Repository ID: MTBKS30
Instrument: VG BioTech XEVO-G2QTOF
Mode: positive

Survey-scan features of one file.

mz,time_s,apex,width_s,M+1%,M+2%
611.153,176,7.0e2,7,27,-
786.339,176,3.4e2,8,-,-
301.033,176,3.0e2,4,-,-
612.173,176,2.2e2,5,-,-
364.140,176,1.5e2,6,-,-
514.193,176,6.9e2,7,-,-
800.178,176,2.8e2,3,-,-
167.106,176,1.4e2,9,-,-
407.134,177,4.1e2,4,-,-
320.152,177,3.2e2,6,-,-
629.171,177,2.8e2,2,-,-
386.207,177,1.7e2,4,-,-
761.300,178,2.7e2,4,-,-
372.148,178,2.4e2,3,-,-
407.129,178,2.3e2,5,-,-
223.129,178,2.3e2,11,-,-
811.158,178,2.0e2,3,-,-
689.168,178,1.5e2,14,-,-
235.142,178,5.1e2,3,-,-
205.122,178,4.4e2,5,-,-
295.104,178,3.6e2,5,-,-
223.137,178,3.1e2,8,-,-
505.181,178,2.6e2,2,-,-
325.068,178,1.7e2,6,-,-
362.128,178,1.4e2,12,-,-
638.260,178,1.3e2,2,-,-
647.159,178,1.3e2,3,-,-
139.078,178,1.2e2,3,-,-
660.177,179,4.6e2,7,-,-
154.990,179,1.9e2,5,-,-
359.112,179,1.9e2,5,-,-
107.049,179,1.5e2,3,-,-
325.074,179,2.6e2,3,-,-
692.175,179,4.0e2,7,-,-
165.089,179,3.9e2,4,-,-
531.149,179,1.5e2,4,-,-
675.176,179,1.3e2,6,-,-
139.036,180,5.0e2,3,-,-
323.123,180,4.2e2,3,-,-
517.137,180,3.9e2,6,-,-
